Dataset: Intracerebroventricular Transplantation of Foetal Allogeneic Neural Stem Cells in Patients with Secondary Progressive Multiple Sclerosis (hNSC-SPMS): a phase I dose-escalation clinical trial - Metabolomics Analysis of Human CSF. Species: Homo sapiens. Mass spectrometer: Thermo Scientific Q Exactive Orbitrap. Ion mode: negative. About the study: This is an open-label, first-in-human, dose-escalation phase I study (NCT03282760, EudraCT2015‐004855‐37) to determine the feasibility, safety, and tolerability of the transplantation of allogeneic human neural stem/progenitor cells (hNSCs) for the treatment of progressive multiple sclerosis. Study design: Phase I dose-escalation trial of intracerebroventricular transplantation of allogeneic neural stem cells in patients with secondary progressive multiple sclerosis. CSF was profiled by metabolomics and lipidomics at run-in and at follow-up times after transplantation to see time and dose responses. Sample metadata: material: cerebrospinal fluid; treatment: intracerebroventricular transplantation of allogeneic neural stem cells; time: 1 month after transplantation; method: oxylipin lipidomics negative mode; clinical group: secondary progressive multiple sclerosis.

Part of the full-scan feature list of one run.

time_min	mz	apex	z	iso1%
0.05	743.141	2.1e4	-	-
0.05	273.990	2.3e4	-	-
0.06	163.846	2.3e4	-	-
0.08	192.936	2.2e4	-	-
0.11	359.872	2.2e4	-	-
0.11	219.845	2.1e4	-	-
0.11	139.907	2.2e4	-	-
0.12	285.066	2.2e4	-	-
0.13	252.136	2.3e4	-	-
0.13	243.125	2.3e4	-	-
0.13	283.265	2.3e4	-	-
0.13	170.941	2.1e4	-	-
0.16	199.108	2.4e4	-	-
0.17	272.011	2.3e4	-	-
0.18	181.918	2.2e4	-	-
0.18	158.072	2.2e4	-	-
0.18	224.032	4.0e4	-	-
0.19	205.098	2.3e4	-	-
0.20	324.859	2.4e4	-	-
0.21	238.120	2.4e4	-	-
0.21	346.841	2.3e4	-	-
0.22	114.074	2.1e4	-	-
0.22	203.972	2.4e4	-	-
0.22	179.954	2.3e4	-	-
0.22	223.109	2.3e4	-	-
0.22	129.045	2.1e4	-	-
0.24	297.901	2.3e4	-	-
0.24	271.922	2.4e4	-	-
0.24	350.859	2.2e4	-	-
0.25	122.071	2.4e4	-	-
0.25	189.865	2.2e4	-	-
0.27	299.044	2.3e4	-	-
0.28	163.846	2.2e4	-	-
0.28	261.851	2.1e4	-	-
0.29	271.228	2.2e4	-	-
0.29	156.998	2.2e4	-	-
0.30	215.053	2.3e4	-	-
0.30	338.859	2.3e4	-	-
0.31	256.937	2.1e4	-	-
0.32	232.109	2.8e4	-	-
0.32	299.979	2.5e4	-	-
0.32	110.060	2.3e4	-	-
0.32	204.966	2.2e4	-	-
0.33	305.877	2.2e4	-	-
0.33	178.993	2.1e4	-	-
0.33	224.032	3.8e4	-	-
0.33	223.120	2.5e4	-	-
0.33	132.045	2.1e4	-	-
0.34	259.120	2.7e4	-	-
0.34	232.120	2.3e4	-	-
0.34	129.018	2.3e4	-	-
0.34	208.953	2.3e4	-	-
0.34	155.071	2.2e4	-	-
0.35	283.265	2.3e4	-	-
0.35	122.071	2.3e4	-	-
0.35	243.160	2.2e4	-	-
0.35	127.943	2.2e4	-	-
0.35	227.094	2.4e4	-	-
0.36	240.064	3.2e4	-	-
0.36	169.051	3.1e4	-	-
0.36	151.070	2.7e4	-	-
0.37	144.922	2.6e4	-	-
0.37	121.051	1.6e5	-	-
0.37	149.035	5.0e4	-	-
0.37	259.999	3.3e4	-	-
0.37	135.067	2.8e4	-	-
0.37	162.078	2.4e4	-	-
0.37	216.853	2.1e4	-	-
0.38	119.034	1.8e5	-	-
0.38	152.046	1.1e5	-	-
0.38	104.042	3.8e4	-	-
0.38	188.057	3.7e4	-	-
0.38	204.089	3.5e4	-	-
0.38	129.030	3.3e4	-	-
0.38	194.057	3.1e4	-	-
0.38	200.094	2.8e4	-	-
0.38	200.057	2.7e4	-	-
0.38	218.105	2.5e4	-	-
0.38	251.115	2.5e4	-	-
0.38	126.019	2.2e4	-	-
0.39	171.067	1.2e5	-	-
0.39	119.024	1.0e5	-	-
0.39	149.046	1.0e5	-	-
0.39	123.019	6.4e4	-	-
0.39	173.046	6.4e4	-	-
0.39	172.051	3.9e4	-	-
0.39	237.099	3.1e4	-	-
0.39	181.061	3.0e4	-	-
0.39	176.057	2.8e4	-	-
0.39	148.051	3.6e5	-	-
0.39	136.051	2.8e5	-	-
0.39	107.035	1.5e5	-	-
0.39	133.051	1.2e5	-	-
0.39	201.078	7.4e4	-	-
0.39	172.062	5.1e4	-	-
0.39	228.089	4.6e4	-	-
0.39	198.078	4.1e4	-	-
0.39	158.035	4.0e4	-	-
0.39	116.034	3.6e4	-	-
0.39	231.089	3.4e4	-	-
